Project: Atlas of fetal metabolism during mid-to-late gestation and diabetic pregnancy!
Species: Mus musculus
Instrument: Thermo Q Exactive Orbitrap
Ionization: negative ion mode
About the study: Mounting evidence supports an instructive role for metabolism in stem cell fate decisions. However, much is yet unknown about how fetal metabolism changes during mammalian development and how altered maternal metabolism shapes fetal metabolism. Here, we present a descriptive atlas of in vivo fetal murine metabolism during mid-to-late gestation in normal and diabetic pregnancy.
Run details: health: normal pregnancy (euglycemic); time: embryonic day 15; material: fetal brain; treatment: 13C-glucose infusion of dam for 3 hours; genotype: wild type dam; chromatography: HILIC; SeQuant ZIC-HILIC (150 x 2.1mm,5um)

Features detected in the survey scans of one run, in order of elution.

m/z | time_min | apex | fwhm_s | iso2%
120.971 | 20.43 | 1.8e5 | 460 | -
154.959 | 20.43 | 6.9e4 | 283 | -
184.951 | 20.43 | 1.7e4 | 35 | -
96.959 | 20.43 | 1.5e4 | 331 | -
234.944 | 20.60 | 2.8e4 | 276 | -
184.951 | 20.60 | 1.6e4 | 28 | -
182.896 | 20.66 | 6.7e4 | 35 | -
276.926 | 20.72 | 2.0e4 | 273 | -
138.982 | 20.72 | 1.6e4 | 304 | -
183.029 | 20.77 | 8.6e4 | 69 | -
194.964 | 20.77 | 1.8e4 | 273 | -
372.876 | 20.83 | 2.6e4 | 279 | -
288.070 | 20.83 | 1.6e4 | 258 | -
185.028 | 20.89 | 2.8e4 | 69 | -
182.955 | 21.01 | 5.5e4 | 182 | -
184.951 | 21.01 | 1.8e4 | 55 | -
194.951 | 21.07 | 1.3e5 | 276 | -
154.971 | 21.07 | 4.6e4 | 266 | -
198.949 | 21.07 | 2.1e4 | 279 | -
123.945 | 21.12 | 3.5e4 | 14 | -
105.935 | 21.12 | 2.8e4 | 14 | -
232.949 | 21.12 | 2.7e4 | 262 | -
234.932 | 21.12 | 2.1e4 | 289 | -
255.918 | 21.12 | 1.8e4 | 285 | -
272.929 | 21.18 | 1.1e4 | 191 | -
74.992 | 21.24 | 9.2e4 | 297 | -
182.991 | 21.24 | 6.7e4 | 45 | -
176.935 | 21.24 | 3.1e4 | 204 | -
184.935 | 21.24 | 2.4e4 | 28 | -
292.916 | 21.24 | 2.1e4 | 230 | -
388.853 | 21.24 | 1.9e4 | 293 | -
136.948 | 21.24 | 1.6e4 | 290 | -
350.894 | 21.24 | 1.5e4 | 236 | -
94.982 | 21.24 | 1.2e4 | 156 | -
208.953 | 21.24 | 1.2e4 | 216 | -
152.982 | 21.29 | 4.1e4 | 258 | -
184.989 | 21.29 | 2.5e4 | 31 | -
133.017 | 21.29 | 1.7e4 | 317 | -
252.943 | 21.35 | 3.1e4 | 272 | -
212.950 | 21.35 | 2.9e4 | 254 | -
272.916 | 21.41 | 2.0e4 | 233 | -
182.938 | 21.47 | 7.8e4 | 14 | -
183.027 | 21.47 | 6.2e4 | 31 | -
154.946 | 21.47 | 2.3e4 | 34 | -
94.970 | 21.47 | 1.5e4 | 21 | -
94.955 | 21.47 | 1.3e4 | 69 | -
251.947 | 21.52 | 3.1e4 | 265 | -
152.926 | 21.52 | 1.3e4 | 265 | -
348.861 | 21.58 | 1.5e4 | 237 | -
182.944 | 21.58 | 1.3e4 | 14 | -
182.936 | 21.64 | 8.3e4 | 93 | -
182.898 | 21.64 | 7.7e4 | 72 | -
184.932 | 21.64 | 2.7e4 | 35 | -
182.980 | 21.64 | 1.5e4 | 35 | -
268.920 | 21.64 | 1.4e4 | 265 | -
312.909 | 21.70 | 2.5e4 | 251 | -
168.960 | 21.75 | 5.7e4 | 265 | -
243.980 | 21.75 | 3.0e4 | 406 | -
76.990 | 21.81 | 1.6e4 | 324 | -
182.939 | 21.87 | 4.2e4 | 20 | -
183.029 | 21.93 | 7.6e4 | 66 | -
184.934 | 21.93 | 2.3e4 | 21 | -
245.977 | 21.93 | 1.2e4 | 282 | -
75.993 | 21.98 | 1.5e4 | 297 | -
168.948 | 22.04 | 1.3e4 | 254 | -
290.927 | 22.10 | 1.2e4 | 258 | -
182.896 | 22.16 | 5.7e4 | 24 | -
192.975 | 22.16 | 2.5e4 | 265 | -
183.027 | 22.21 | 5.0e4 | 21 | -
228.927 | 22.21 | 1.6e4 | 170 | -
284.048 | 22.21 | 1.1e4 | 268 | -
214.933 | 22.39 | 2.9e4 | 254 | -
185.028 | 22.39 | 2.6e4 | 17 | -
184.935 | 22.39 | 1.3e4 | 34 | -
91.030 | 22.39 | 1.3e4 | 45 | -
114.950 | 22.44 | 5.1e4 | 254 | -
182.938 | 22.44 | 4.6e4 | 35 | -
346.876 | 22.50 | 1.3e4 | 269 | -
134.960 | 22.62 | 7.2e4 | 290 | -
148.961 | 22.62 | 5.6e4 | 233 | -
132.983 | 22.62 | 4.3e4 | 240 | -
188.953 | 22.62 | 3.5e4 | 258 | -
158.975 | 22.62 | 3.1e4 | 279 | -
172.976 | 22.62 | 2.6e4 | 247 | -
174.940 | 22.62 | 2.0e4 | 247 | -
125.034 | 22.62 | 1.7e4 | 124 | -
140.964 | 22.67 | 1.7e5 | 279 | 13
222.914 | 22.67 | 1.3e5 | 279 | -
180.957 | 22.67 | 1.1e5 | 282 | -
246.929 | 22.67 | 6.9e4 | 282 | -
268.071 | 22.67 | 3.8e4 | 253 | -
106.040 | 22.67 | 3.2e4 | 82 | -
190.918 | 22.67 | 3.1e4 | 230 | -
256.890 | 22.67 | 3.1e4 | 247 | -
109.039 | 22.67 | 2.8e4 | 103 | -
238.948 | 22.67 | 2.5e4 | 258 | -
305.994 | 22.67 | 2.0e4 | 169 | -
112.935 | 22.67 | 1.9e4 | 232 | -
136.050 | 22.67 | 1.8e4 | 31 | -
83.024 | 22.67 | 1.6e4 | 128 | -
152.970 | 22.67 | 1.5e4 | 264 | -
122.035 | 22.67 | 1.2e4 | 35 | -
166.061 | 22.67 | 1.1e4 | 176 | -
322.862 | 22.67 | 1.1e4 | 198 | -
166.956 | 22.73 | 6.9e4 | 310 | -
306.897 | 22.73 | 2.4e4 | 279 | -
290.016 | 22.73 | 1.9e4 | 190 | -
150.937 | 22.73 | 1.5e4 | 271 | -
240.022 | 22.73 | 1.1e4 | 191 | -
228.931 | 22.79 | 8.1e4 | 37 | -
294.903 | 22.79 | 2.5e4 | 30 | -
184.950 | 22.79 | 1.8e4 | 34 | -
182.999 | 22.79 | 1.5e4 | 44 | -
116.927 | 22.84 | 2.2e5 | 23 | -
325.184 | 22.84 | 1.9e5 | 23 | 5
314.886 | 22.84 | 9.8e4 | 291 | -
182.898 | 22.84 | 9.6e4 | 44 | -
297.152 | 22.84 | 8.3e4 | 27 | -
332.896 | 22.84 | 4.4e4 | 292 | -
339.199 | 22.84 | 4.2e4 | 23 | -
117.927 | 22.84 | 2.5e4 | 23 | -
498.827 | 22.84 | 1.4e4 | 33 | -
143.914 | 22.84 | 1.3e4 | 20 | -
372.914 | 22.84 | 1.1e4 | 281 | -
192.910 | 22.84 | 1.1e4 | 20 | -
194.905 | 22.90 | 2.2e5 | 27 | -
328.924 | 22.90 | 2.2e5 | 288 | 10
311.168 | 22.90 | 2.1e5 | 27 | 5
406.902 | 22.90 | 1.7e5 | 33 | 11
183.028 | 22.90 | 9.2e4 | 27 | -
292.191 | 22.90 | 6.0e4 | 23 | -
392.863 | 22.90 | 5.0e4 | 33 | -
414.845 | 22.90 | 4.4e4 | 30 | -
221.154 | 22.90 | 4.4e4 | 20 | -
265.148 | 22.90 | 4.3e4 | 23 | -
195.905 | 22.90 | 3.5e4 | 27 | -
272.883 | 22.90 | 3.1e4 | 33 | -
276.196 | 22.90 | 2.9e4 | 23 | -
272.018 | 22.90 | 2.9e4 | 40 | -
277.184 | 22.90 | 1.7e4 | 26 | -
436.826 | 22.90 | 1.2e4 | 51 | -
520.808 | 22.90 | 1.2e4 | 23 | -
154.946 | 22.95 | 1.3e5 | 26 | -
235.121 | 22.95 | 1.2e5 | 23 | -
173.956 | 22.95 | 1.1e5 | 26 | -
174.954 | 22.95 | 7.3e4 | 26 | -
189.131 | 22.95 | 5.6e4 | 20 | -
490.873 | 22.95 | 3.9e4 | 20 | -
182.930 | 22.95 | 3.5e4 | 37 | -
492.871 | 22.95 | 2.3e4 | 16 | -
235.133 | 22.95 | 2.1e4 | 23 | -
207.011 | 22.95 | 2.1e4 | 23 | -
485.133 | 22.95 | 2.1e4 | 20 | -
291.200 | 22.95 | 2.0e4 | 20 | -
253.144 | 22.95 | 2.0e4 | 23 | -
233.923 | 22.95 | 1.9e4 | 23 | -
148.951 | 22.95 | 1.8e4 | 26 | -
499.148 | 22.95 | 1.8e4 | 20 | -
377.982 | 22.95 | 1.7e4 | 27 | -
488.876 | 22.95 | 1.6e4 | 16 | -
388.891 | 22.95 | 1.6e4 | 27 | -
361.259 | 22.95 | 1.6e4 | 26 | -
207.138 | 22.95 | 1.6e4 | 20 | -
156.954 | 22.95 | 1.5e4 | 30 | -
166.109 | 22.95 | 1.5e4 | 48 | -
525.972 | 22.95 | 1.3e4 | 41 | -
155.946 | 22.95 | 1.2e4 | 41 | -
234.149 | 22.95 | 1.1e4 | 23 | -
232.924 | 23.01 | 1.4e5 | 26 | -
235.181 | 23.01 | 9.1e4 | 23 | -
312.011 | 23.01 | 4.2e4 | 33 | -
194.939 | 23.01 | 3.7e4 | 55 | -
310.902 | 23.01 | 3.1e4 | 26 | -
184.895 | 23.01 | 2.3e4 | 34 | -
278.187 | 23.01 | 2.3e4 | 20 | -
94.955 | 23.01 | 2.0e4 | 34 | -
160.075 | 23.01 | 2.0e4 | 20 | -
247.181 | 23.01 | 2.0e4 | 20 | -
236.165 | 23.01 | 1.6e4 | 16 | -
234.921 | 23.01 | 1.5e4 | 20 | -
210.931 | 23.01 | 1.5e4 | 34 | -
292.891 | 23.01 | 1.2e4 | 34 | -
329.287 | 23.01 | 1.1e4 | 23 | -
182.954 | 23.07 | 7.0e4 | 88 | -
235.953 | 23.07 | 6.0e4 | 48 | -
205.159 | 23.07 | 4.8e4 | 20 | -
134.972 | 23.07 | 4.1e4 | 66 | -
208.934 | 23.07 | 3.5e4 | 37 | -
123.901 | 23.07 | 2.5e4 | 63 | -
133.064 | 23.07 | 2.1e4 | 20 | -
398.872 | 23.07 | 1.9e4 | 77 | -
484.878 | 23.07 | 1.9e4 | 63 | -
226.180 | 23.07 | 1.9e4 | 37 | -
176.842 | 23.07 | 1.8e4 | 20 | -
127.947 | 23.07 | 1.5e4 | 66 | -
195.102 | 23.07 | 1.4e4 | 30 | -
316.044 | 23.07 | 1.4e4 | 44 | -
313.930 | 23.07 | 1.3e4 | 37 | -
178.842 | 23.07 | 1.3e4 | 13 | -
248.973 | 23.12 | 4.5e4 | 17 | -
